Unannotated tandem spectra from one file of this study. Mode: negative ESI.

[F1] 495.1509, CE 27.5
MZ: 495.1508; 202.0585; 201.0551; 109.0287; 108.0205; 101.0233; 99.0076; 93.0333; 71.0125; 59.0125
Abund: 26; 6; 100; 5; 28; 5; 8; 37; 8; 8

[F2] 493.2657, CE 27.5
MZ: 457.1722; 391.2335; 373.2230; 163.0755; 148.0522; 113.0235; 101.0233; 73.0282; 71.0126; 59.0125
Abund: 7; 8; 6; 6; 5; 5; 8; 5; 11; 100

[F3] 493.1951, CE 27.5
MZ: 493.1970; 289.0728; 119.0340; 113.0230; 101.0232; 89.0230; 81.0336; 72.9918; 71.0126; 59.0125
Abund: 19; 22; 12; 13; 23; 29; 14; 100; 34; 41

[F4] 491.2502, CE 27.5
MZ: 59.0125
Abund: 100

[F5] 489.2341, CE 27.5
MZ: 285.0406; 71.0125; 59.0125
Abund: 7; 4; 100

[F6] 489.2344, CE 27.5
MZ: 489.2335; 447.2233; 315.1809; 113.0233; 101.0233; 99.0076; 85.0283; 73.0282; 71.0126; 59.0125
Abund: 42; 42; 18; 18; 23; 17; 20; 24; 44; 100

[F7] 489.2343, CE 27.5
MZ: 153.0383; 152.0345; 59.0125
Abund: 3; 6; 100

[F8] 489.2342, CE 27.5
MZ: 203.0555; 191.0555; 149.0445; 113.0233; 101.0232; 99.0076; 89.0232; 73.0282; 71.0126; 59.0125
Abund: 15; 37; 28; 18; 18; 100; 37; 33; 40; 90

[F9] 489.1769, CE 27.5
MZ: 286.1169; 285.1132; 267.1020; 179.0705; 165.0549; 161.0599; 147.0442; 135.0442; 119.0492; 93.0333
Abund: 5; 69; 6; 9; 73; 18; 15; 18; 100; 5

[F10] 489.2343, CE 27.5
MZ: 113.0236; 102.0185; 101.0233; 99.0190; 98.0236; 94.0286; 89.0233; 73.0282; 71.0126; 59.0125
Abund: 4; 4; 13; 8; 10; 9; 4; 4; 8; 100

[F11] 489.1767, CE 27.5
MZ: 267.1025; 161.0598; 147.0443; 119.0492; 101.0232; 93.0334; 83.0126; 73.0282; 71.0125; 59.0125
Abund: 68; 48; 29; 100; 32; 22; 11; 42; 26; 50

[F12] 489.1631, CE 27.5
MZ: 489.1606; 445.1349; 373.1138; 355.1036; 327.0510; 211.0606; 196.0370; 152.0470; 151.0392; 137.0234
Abund: 21; 32; 37; 18; 36; 56; 100; 44; 45; 43

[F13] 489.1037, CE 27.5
MZ: 489.1041; 309.0405; 284.0642; 283.0611; 195.0655; 167.0342; 149.0235; 133.0285; 105.0334; 59.0125
Abund: 7; 7; 9; 100; 8; 28; 13; 17; 30; 17

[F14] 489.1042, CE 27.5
MZ: 286.0438; 285.0404; 175.0393; 151.0028; 133.0284; 59.0125
Abund: 8; 100; 3; 5; 12; 6

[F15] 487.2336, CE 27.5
MZ: 284.1740; 283.1704; 177.1281; 151.1120; 120.0527; 119.0492; 83.0490; 59.0126
Abund: 10; 100; 5; 18; 3; 77; 4; 14

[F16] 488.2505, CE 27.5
MZ: 446.1670; 314.1250; 113.0233; 101.0233; 98.0236; 94.0286; 89.0233; 73.0283; 71.0126; 59.0126
Abund: 16; 7; 7; 10; 19; 100; 6; 5; 12; 59

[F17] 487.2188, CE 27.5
MZ: 325.1075; 193.0863; 178.0627; 163.0391; 113.0235; 101.0234; 85.0283; 73.0281; 71.0125; 59.0125
Abund: 16; 23; 13; 16; 9; 21; 8; 12; 20; 100

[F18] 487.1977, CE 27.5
MZ: 326.1483; 325.1445; 205.0864; 201.0917; 149.0599; 135.0441; 119.0492; 99.0076; 71.0126; 59.0125
Abund: 9; 81; 49; 9; 18; 51; 100; 13; 7; 17

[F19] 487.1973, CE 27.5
MZ: 307.1338; 201.0915; 187.0759; 119.0491; 113.0234; 101.0232; 93.0333; 89.0232; 71.0125; 59.0125
Abund: 53; 28; 31; 100; 8; 13; 17; 21; 20; 45

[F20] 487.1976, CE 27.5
MZ: 326.1477; 325.1443; 219.1019; 205.0864; 189.0915; 187.0757; 175.0757; 119.0492; 93.0333; 59.0125
Abund: 6; 66; 7; 72; 11; 11; 10; 100; 6; 7

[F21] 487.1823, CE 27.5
MZ: 487.1819; 193.0863; 178.0627; 163.0392; 161.0447; 101.0232; 99.0076; 73.0282; 71.0126; 59.0125
Abund: 26; 100; 65; 69; 11; 19; 24; 10; 17; 8

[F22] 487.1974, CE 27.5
MZ: 487.1964; 325.1446; 203.1071; 189.0914; 177.0914; 147.0442; 135.0442; 121.0285; 109.0284; 59.0125
Abund: 11; 57; 100; 35; 19; 21; 99; 38; 11; 13

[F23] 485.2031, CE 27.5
MZ: 323.1515; 263.1285; 191.0194; 147.0289; 101.0233; 96.9588; 85.0282; 71.0126; 59.0125; 57.0333
Abund: 12; 11; 31; 11; 10; 18; 100; 28; 72; 13

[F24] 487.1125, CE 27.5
MZ: 487.1114; 193.0863; 193.0168; 178.0627; 163.0392; 101.0233; 99.0076; 73.0282; 71.0126; 59.0125
Abund: 9; 59; 100; 52; 50; 18; 24; 10; 18; 15

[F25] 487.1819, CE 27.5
MZ: 487.1810; 193.0863; 178.0627; 163.0392; 135.0442; 101.0232; 99.0076; 73.0282; 71.0125; 59.0125
Abund: 17; 100; 73; 69; 10; 17; 20; 8; 12; 7

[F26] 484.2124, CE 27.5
MZ: 306.0764; 272.0888; 254.0781; 210.0877; 179.0455; 160.0065; 143.0453; 128.0343; 99.0553; 74.0235
Abund: 96; 43; 33; 19; 19; 27; 100; 70; 24; 29

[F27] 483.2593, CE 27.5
MZ: 309.2072; 192.0587; 191.0555; 93.0335; 85.0283; 59.0125
Abund: 30; 3; 100; 4; 10; 4

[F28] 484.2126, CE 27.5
MZ: 306.0766; 272.0887; 254.0783; 210.0878; 179.0455; 160.0066; 143.0453; 128.0343; 99.0553; 74.0234
Abund: 100; 49; 35; 17; 21; 31; 100; 72; 27; 26

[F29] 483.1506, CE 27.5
MZ: 71.0126; 59.0125
Abund: 3; 100

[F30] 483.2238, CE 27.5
MZ: 173.0084; 111.0077; 87.0076
Abund: 6; 100; 7

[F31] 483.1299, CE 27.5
MZ: 341.0668; 289.0719; 245.0818; 203.0708; 189.0187; 151.0392; 137.0234; 125.0234; 123.0442; 109.0284
Abund: 24; 100; 16; 13; 11; 11; 9; 18; 14; 34

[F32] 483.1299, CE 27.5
MZ: 341.0668; 289.0718; 245.0819; 203.0707; 189.0185; 151.0391; 137.0237; 125.0234; 123.0441; 109.0284
Abund: 24; 100; 15; 13; 9; 10; 9; 16; 17; 36

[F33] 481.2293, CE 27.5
MZ: 191.0560; 137.0236; 89.0234; 75.0075; 71.0124; 59.0125
Abund: 4; 6; 4; 100; 5; 6

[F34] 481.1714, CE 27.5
MZ: 481.1711; 449.1451; 173.0447; 134.0363; 111.0440; 93.0334; 87.0075; 71.0125; 69.0333; 67.0176
Abund: 29; 8; 70; 23; 14; 100; 20; 6; 5; 17

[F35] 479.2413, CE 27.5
MZ: 479.2428; 312.2267; 311.2227; 293.2121; 211.1333; 199.1333; 197.1175; 110.9842; 78.9577; 59.0125
Abund: 22; 9; 100; 14; 16; 8; 14; 9; 12; 8

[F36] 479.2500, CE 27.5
MZ: 479.2517; 437.2388; 305.1970; 101.0234; 87.0439; 73.0283; 71.0125; 59.0125
Abund: 7; 7; 5; 5; 4; 4; 5; 100

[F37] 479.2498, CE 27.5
MZ: 479.2506; 419.2281; 257.1756; 255.1964; 101.0232; 89.0232; 85.0282; 75.0075; 71.0125; 59.0125
Abund: 100; 30; 33; 9; 11; 6; 8; 6; 16; 35

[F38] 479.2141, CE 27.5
MZ: 185.1176; 149.0447; 143.1068; 101.0232; 99.0076; 89.0232; 78.9578; 73.0282; 71.0125; 59.0125
Abund: 6; 5; 100; 5; 13; 12; 8; 9; 11; 17

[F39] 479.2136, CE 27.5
MZ: 479.2100; 299.0563; 284.0321; 225.1129; 207.1018; 199.1333; 181.1225; 89.0231; 71.0125; 59.0125
Abund: 100; 30; 23; 41; 16; 45; 16; 15; 20; 50

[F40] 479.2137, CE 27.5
MZ: 479.2076; 437.2029; 113.0234; 101.0232; 99.0075; 89.0232; 85.0283; 73.0282; 71.0126; 59.0125
Abund: 30; 31; 16; 23; 23; 29; 17; 17; 37; 100

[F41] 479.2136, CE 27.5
MZ: 479.2122; 461.2025; 243.1234; 225.1128; 207.1021; 199.1335; 181.1225; 99.0075; 71.0126; 59.0126
Abund: 100; 14; 17; 58; 30; 27; 14; 15; 13; 21

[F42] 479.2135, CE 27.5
MZ: 479.2133; 253.0935; 243.1236; 225.1128; 207.1021; 201.1126; 199.1333; 171.1018; 71.0125; 59.0125
Abund: 66; 24; 23; 100; 69; 60; 22; 38; 38; 36

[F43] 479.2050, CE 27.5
MZ: 479.1988; 437.2388; 311.1866; 305.1974; 293.1760; 267.1965; 101.0234; 78.9578; 71.0125; 59.0126
Abund: 52; 20; 67; 12; 41; 100; 16; 16; 18; 58

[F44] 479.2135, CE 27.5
MZ: 479.2138; 253.0933; 243.1237; 225.1128; 207.1021; 201.1127; 171.1020; 109.0649; 71.0126; 59.0126
Abund: 80; 30; 25; 100; 74; 69; 31; 21; 46; 25

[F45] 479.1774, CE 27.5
MZ: 317.1247; 113.0231; 101.0233; 99.0077; 89.0232; 85.0283; 73.0283; 72.9919; 71.0126; 59.0125
Abund: 32; 14; 17; 8; 11; 16; 10; 9; 24; 100

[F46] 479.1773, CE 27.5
MZ: 435.1853; 389.1149; 359.1051; 225.1117; 191.0555; 125.0235; 101.0234; 85.0283; 71.0124; 59.0125
Abund: 39; 21; 33; 31; 52; 40; 25; 22; 37; 100

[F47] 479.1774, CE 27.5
MZ: 317.1247; 113.0231; 101.0233; 99.0077; 89.0232; 85.0283; 73.0283; 72.9919; 71.0126; 59.0125
Abund: 32; 14; 17; 8; 11; 16; 10; 9; 24; 100

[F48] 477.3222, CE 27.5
MZ: 477.3219; 277.2172; 217.1077; 199.0968; 177.0914; 171.1019; 155.1069; 137.0964; 70.0096; 70.0057
Abund: 14; 32; 66; 42; 4; 12; 100; 6; 4; 5

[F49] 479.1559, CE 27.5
MZ: 479.1528; 211.1332; 186.0634; 185.0600; 161.0447; 108.0205; 101.0232; 99.0076; 71.0125; 59.0125
Abund: 14; 11; 6; 100; 6; 45; 6; 8; 11; 10

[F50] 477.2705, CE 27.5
MZ: 417.2495; 315.1248; 161.0447; 135.0441; 113.0233; 101.0232; 89.0232; 85.0283; 71.0126; 59.0125
Abund: 33; 9; 23; 11; 13; 27; 17; 12; 31; 100

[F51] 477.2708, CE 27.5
MZ: 417.2494; 161.0447; 113.0233; 101.0233; 99.0075; 89.0234; 85.0283; 73.0282; 71.0125; 59.0125
Abund: 26; 14; 10; 16; 5; 9; 11; 6; 20; 100

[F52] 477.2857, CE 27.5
MZ: 477.2890; 459.2751; 403.2487; 385.2380; 249.1494; 233.1544; 231.1384; 211.1330; 209.1179; 171.1019
Abund: 39; 36; 18; 17; 49; 12; 10; 10; 10; 100

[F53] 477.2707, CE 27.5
MZ: 418.2527; 417.2492; 161.0447; 113.0234; 101.0232; 89.0231; 85.0283; 73.0281; 71.0125; 59.0125
Abund: 7; 47; 21; 16; 24; 16; 15; 11; 38; 100

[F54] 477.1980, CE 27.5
MZ: 477.1935; 241.1080; 197.1177; 179.1071; 149.0599; 101.0232; 89.0232; 73.0284; 71.0125; 59.0126
Abund: 98; 9; 100; 9; 21; 14; 13; 12; 21; 43

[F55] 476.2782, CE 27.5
MZ: 476.2784; 171.0056; 152.9949; 96.9685; 78.9578
Abund: 56; 19; 17; 7; 100

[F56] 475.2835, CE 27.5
MZ: 401.2334; 383.2238; 279.2339; 277.2206; 273.1369; 247.8374; 221.1536; 107.8913; 59.0125
Abund: 100; 56; 28; 26; 22; 23; 23; 23; 69

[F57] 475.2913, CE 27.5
MZ: 341.2334; 209.1176; 113.0231; 101.0232; 85.0283; 73.0282; 71.0126; 59.0125
Abund: 14; 4; 3; 4; 3; 3; 6; 100

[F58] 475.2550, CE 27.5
MZ: 101.0233; 71.0126; 59.0125
Abund: 3; 5; 100

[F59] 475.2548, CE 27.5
MZ: 373.2227; 59.0125
Abund: 4; 100

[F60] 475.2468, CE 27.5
MZ: 401.2357; 286.2621; 277.2172; 177.0245; 171.1022; 96.9591; 67.9830; 59.0125
Abund: 47; 32; 90; 26; 29; 32; 29; 100

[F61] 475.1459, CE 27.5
MZ: 443.1208; 181.0861; 151.0393; 137.0235; 121.0285; 101.0234; 93.0334; 91.0179; 71.0126; 59.0126
Abund: 10; 7; 100; 19; 12; 14; 10; 9; 17; 12

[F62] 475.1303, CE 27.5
MZ: 192.0591; 191.0555; 133.0496; 133.0134; 132.0293; 89.0232; 88.0391; 85.0282; 71.0125; 59.0126
Abund: 27; 100; 82; 41; 41; 24; 22; 40; 34; 38

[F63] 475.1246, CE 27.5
MZ: 272.0648; 271.0612; 177.0188; 151.0027; 135.0442; 119.0492; 107.0128; 93.0333; 65.0019; 59.0125
Abund: 7; 100; 6; 38; 5; 37; 11; 10; 7; 17

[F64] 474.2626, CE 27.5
MZ: 474.2624; 171.0057; 152.9950; 96.9684; 78.9578
Abund: 51; 16; 16; 8; 100

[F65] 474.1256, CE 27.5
MZ: 138.0187; 108.0206
Abund: 100; 9

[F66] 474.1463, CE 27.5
MZ: 341.1080; 191.0546; 133.0499; 132.0658; 132.0292; 131.0453; 88.0391; 85.0283; 71.0127; 59.0125
Abund: 20; 33; 22; 18; 100; 42; 41; 18; 21; 18

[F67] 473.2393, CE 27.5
MZ: 311.1288; 59.0125
Abund: 9; 100

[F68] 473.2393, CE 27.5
MZ: 473.2389; 431.2284; 161.0448; 113.0234; 101.0232; 89.0232; 85.0282; 73.0282; 71.0125; 59.0125
Abund: 100; 11; 7; 10; 26; 9; 14; 15; 31; 88

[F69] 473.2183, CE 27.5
MZ: 59.0125
Abund: 100

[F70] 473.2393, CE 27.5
MZ: 311.1286; 59.0125
Abund: 7; 100

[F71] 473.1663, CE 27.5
MZ: 473.1678; 180.0741; 179.0706; 164.0470; 161.0600; 146.0364; 101.0233; 99.0076; 71.0126; 59.0125
Abund: 20; 5; 100; 35; 18; 47; 6; 11; 8; 6

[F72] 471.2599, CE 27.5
MZ: 471.2602; 291.1961; 171.1019; 119.0340; 113.0235; 101.0233; 89.0232; 85.0282; 71.0126; 59.0125
Abund: 48; 36; 23; 34; 23; 42; 62; 13; 59; 100

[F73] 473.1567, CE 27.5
MZ: 473.1567; 311.1038; 309.1246; 267.1139; 249.1033; 223.1236; 169.0762; 89.0232; 71.0126; 59.0125
Abund: 47; 20; 13; 100; 11; 56; 20; 10; 16; 81

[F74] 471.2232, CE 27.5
MZ: 153.0186; 135.0077; 109.0284; 101.0233; 71.0126; 59.0125
Abund: 4; 5; 6; 3; 5; 100

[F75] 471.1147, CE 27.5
MZ: 471.1147; 385.1143; 153.0184; 137.0235; 135.0078; 113.0234; 109.0284; 91.0177; 65.0384; 59.0125
Abund: 85; 7; 31; 9; 32; 6; 100; 21; 6; 37

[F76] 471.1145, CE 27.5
MZ: 471.1141; 339.0709; 178.0219; 177.0185; 176.0107; 148.0157; 133.0285; 104.0254; 59.0126
Abund: 36; 7; 4; 100; 16; 4; 8; 5; 3

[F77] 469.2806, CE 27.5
MZ: 255.2322; 225.1120; 207.1021; 200.8817; 180.8603; 175.8845; 163.1115; 109.0647; 71.0125; 59.0126
Abund: 40; 31; 88; 27; 26; 26; 62; 100; 90; 36

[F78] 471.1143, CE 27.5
MZ: 471.1140; 178.0219; 177.0185; 133.0286; 96.9589
Abund: 14; 4; 100; 8; 5

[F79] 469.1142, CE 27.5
MZ: 315.0875; 289.0720; 245.0815; 205.0501; 151.0393; 137.0235; 135.0442; 125.0234; 123.0441; 109.0284
Abund: 27; 100; 15; 14; 14; 15; 41; 17; 19; 34

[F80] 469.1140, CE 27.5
MZ: 315.0877; 289.0718; 245.0820; 195.0658; 165.0186; 151.0393; 137.0235; 135.0442; 123.0443; 109.0285
Abund: 28; 100; 16; 15; 13; 14; 13; 32; 17; 25

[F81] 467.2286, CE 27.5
MZ: 305.2128; 293.2130; 199.1337; 175.0240; 174.0162; 173.0082; 142.9976; 115.0026; 75.0075; 72.9918
Abund: 16; 13; 10; 15; 100; 9; 14; 11; 12; 18

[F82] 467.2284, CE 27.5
MZ: 305.2121; 293.2125; 174.0162; 173.0088; 142.9978; 135.0286; 112.9871; 99.0075; 75.0075; 72.9918
Abund: 17; 17; 100; 15; 38; 18; 32; 16; 19; 21

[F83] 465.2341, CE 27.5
MZ: 465.2333; 423.2234; 291.1813; 113.0233; 101.0232; 99.0076; 85.0282; 73.0282; 71.0125; 59.0125
Abund: 40; 48; 32; 13; 31; 12; 14; 22; 28; 100

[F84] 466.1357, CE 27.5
MZ: 466.1354; 407.0768; 211.0606; 196.0370; 152.0470; 151.0391; 137.0235; 110.0236; 93.0334; 85.0283
Abund: 47; 55; 77; 100; 42; 41; 51; 67; 31; 45

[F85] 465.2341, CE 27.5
MZ: 465.2339; 423.2234; 291.1814; 161.0446; 113.0234; 101.0233; 85.0283; 73.0282; 71.0125; 59.0125
Abund: 41; 39; 31; 10; 15; 32; 17; 21; 32; 100

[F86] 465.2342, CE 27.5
MZ: 465.2334; 423.2235; 291.1813; 161.0446; 113.0232; 101.0233; 85.0283; 73.0282; 71.0126; 59.0125
Abund: 46; 39; 26; 10; 18; 27; 19; 20; 31; 100

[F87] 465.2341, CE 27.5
MZ: 119.0339; 101.0231; 89.0231; 71.0125; 59.0125
Abund: 4; 4; 8; 7; 100

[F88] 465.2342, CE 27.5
MZ: 385.0600; 303.0511; 285.0404; 192.9958; 191.0554; 125.0234; 119.0338; 89.0232; 71.0125; 59.0125
Abund: 21; 27; 43; 32; 75; 44; 14; 30; 22; 100

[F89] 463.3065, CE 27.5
MZ: 445.2949; 309.2072; 292.2004; 291.1968; 247.2074; 209.1170; 172.1053; 171.1019; 107.0855; 59.0124
Abund: 8; 28; 5; 51; 3; 5; 4; 100; 4; 4

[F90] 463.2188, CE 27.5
MZ: 253.0927; 227.1286; 210.1213; 209.1177; 163.1118; 101.0233; 89.0231; 83.0489; 71.0126; 59.0125
Abund: 13; 15; 5; 100; 4; 4; 3; 4; 5; 9

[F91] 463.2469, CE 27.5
MZ: 463.2459; 296.2314; 295.2278; 277.2173; 195.1385; 185.0214; 110.9842; 78.9578
Abund: 13; 9; 100; 15; 18; 4; 5; 7

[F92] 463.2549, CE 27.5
MZ: 463.2562; 421.2005; 113.0233; 101.0233; 99.0076; 89.0233; 85.0283; 73.0282; 71.0126; 59.0125
Abund: 84; 6; 11; 11; 5; 5; 9; 6; 17; 100

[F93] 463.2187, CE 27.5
MZ: 463.2180; 421.2080; 289.1658; 113.0232; 101.0233; 99.0076; 85.0283; 73.0282; 71.0126; 59.0125
Abund: 41; 47; 30; 14; 27; 9; 16; 23; 29; 100

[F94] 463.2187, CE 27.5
MZ: 463.2182; 421.2077; 289.1659; 113.0234; 101.0232; 99.0076; 85.0283; 73.0282; 71.0126; 59.0125
Abund: 39; 42; 22; 17; 28; 12; 21; 22; 42; 100

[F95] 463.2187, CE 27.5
MZ: 227.1286; 191.0555; 149.0446; 113.0233; 101.0232; 99.0076; 89.0232; 73.0282; 71.0125; 59.0125
Abund: 46; 51; 46; 48; 35; 100; 69; 31; 72; 83

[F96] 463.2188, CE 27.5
MZ: 253.0925; 227.1284; 210.1210; 209.1177; 163.1120; 101.0233; 83.0489; 71.0126; 59.0125
Abund: 13; 16; 6; 100; 4; 4; 4; 4; 6

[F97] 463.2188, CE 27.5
MZ: 463.2185; 253.0927; 227.1284; 184.1416; 183.1384; 165.1277; 101.0233; 89.0233; 71.0126; 59.0125
Abund: 54; 9; 9; 5; 100; 8; 8; 7; 10; 18

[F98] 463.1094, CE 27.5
MZ: 463.1094; 169.0114; 168.0057; 149.9950; 125.0235; 124.0156; 123.0076
Abund: 87; 5; 100; 37; 24; 27; 9

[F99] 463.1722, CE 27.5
MZ: 463.1717; 373.1403; 284.1120; 283.1088; 209.1177; 193.0374; 162.0552; 161.0473; 71.0125; 59.0125
Abund: 7; 14; 7; 100; 8; 27; 9; 33; 7; 15

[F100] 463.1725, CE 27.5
MZ: 463.1721; 373.1404; 329.1509; 283.1089; 209.1175; 193.0374; 162.0554; 161.0473; 71.0126; 59.0125
Abund: 16; 39; 8; 100; 7; 26; 9; 41; 9; 22

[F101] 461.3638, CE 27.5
MZ: 461.3637; 164.0791; 163.0756; 135.0805
Abund: 40; 5; 100; 4

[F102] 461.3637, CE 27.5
MZ: 461.3636; 164.0794; 163.0755; 135.0805
Abund: 53; 4; 100; 4

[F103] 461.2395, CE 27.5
MZ: 461.2452; 225.1128; 207.1020; 163.1117; 113.0232; 109.0647; 101.0233; 89.0231; 71.0126; 59.0125
Abund: 97; 54; 54; 10; 11; 13; 22; 16; 26; 100

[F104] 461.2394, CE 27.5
MZ: 461.2396; 281.0460; 257.0821; 135.0442; 121.0285; 113.0231; 101.0233; 85.0283; 71.0125; 59.0125
Abund: 18; 7; 5; 17; 5; 4; 6; 4; 8; 100

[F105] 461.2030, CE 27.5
MZ: 461.2028; 253.0930; 225.1128; 207.1021; 163.1120; 109.0648; 101.0232; 97.0284; 71.0125; 59.0125
Abund: 52; 20; 61; 100; 18; 28; 8; 6; 5; 14

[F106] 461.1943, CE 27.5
MZ: 380.1953; 379.1915; 335.2022; 311.2016; 255.0663; 241.0504; 207.1021; 159.0443; 157.0650; 121.0286
Abund: 11; 100; 5; 3; 15; 16; 4; 3; 4; 8

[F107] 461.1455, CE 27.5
MZ: 257.0817; 136.0476; 135.0441; 121.0285; 59.0125
Abund: 33; 4; 100; 67; 15

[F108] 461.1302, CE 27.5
MZ: 461.1304; 341.0873; 225.1129; 209.0452; 168.0379; 167.0342; 125.0234; 123.0441; 81.0334; 59.0125
Abund: 51; 7; 4; 5; 4; 100; 13; 35; 4; 6

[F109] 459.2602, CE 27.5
MZ: 417.2498; 399.2386; 161.0448; 113.0233; 101.0232; 89.0232; 85.0283; 73.0282; 71.0126; 59.0125
Abund: 12; 9; 5; 7; 12; 7; 6; 6; 16; 100

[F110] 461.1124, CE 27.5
MZ: 298.0355; 209.0450; 191.0348; 167.0339; 117.9719; 108.0205; 71.0125; 69.8790; 63.9611; 59.0126
Abund: 16; 29; 12; 15; 100; 9; 13; 11; 20; 18

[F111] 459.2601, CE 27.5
MZ: 399.2388; 113.0232; 101.0232; 85.0282; 71.0125; 59.0125
Abund: 5; 6; 3; 3; 7; 100

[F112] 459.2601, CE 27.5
MZ: 325.2013; 291.1974; 59.0125
Abund: 7; 9; 100

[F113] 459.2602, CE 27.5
MZ: 417.2498; 399.2386; 161.0445; 113.0233; 101.0232; 89.0232; 85.0283; 71.0126; 59.0125
Abund: 5; 4; 3; 4; 7; 4; 4; 9; 100

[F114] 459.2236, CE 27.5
MZ: 253.0928; 224.1369; 223.1335; 205.1229; 195.1384; 113.0233; 101.0233; 89.0232; 71.0126; 59.0125
Abund: 25; 7; 100; 10; 11; 4; 8; 7; 8; 19

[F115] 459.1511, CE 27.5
MZ: 203.0556; 191.0555; 149.0448; 131.0340; 101.0234; 99.0076; 89.0232; 73.0282; 71.0126; 59.0125
Abund: 22; 46; 76; 20; 14; 100; 71; 35; 52; 68

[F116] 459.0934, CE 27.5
MZ: 402.0913; 401.0877; 372.1359; 357.0607; 313.0714; 225.0553; 181.0655; 121.0285; 96.9589; 59.0125
Abund: 7; 62; 4; 4; 19; 8; 5; 100; 3; 27

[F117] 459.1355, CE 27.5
MZ: 341.1102; 179.0553; 118.0500; 117.0183; 116.9276; 99.0078; 89.0233; 73.0282; 71.0126; 59.0126
Abund: 10; 5; 5; 100; 20; 6; 10; 51; 9; 9

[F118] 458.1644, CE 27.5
MZ: 372.1349; 371.1321; 356.1086; 251.0745; 249.0590; 237.0586; 236.0509; 206.0038; 193.0321; 139.9928
Abund: 11; 100; 81; 11; 80; 26; 64; 15; 11; 31

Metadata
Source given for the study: Artocarpus heterophyllus
Acquired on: Q Exactive
Study: Reference metabolome of Artocarpus heterophyllus, several tissues, redundant spectra removed
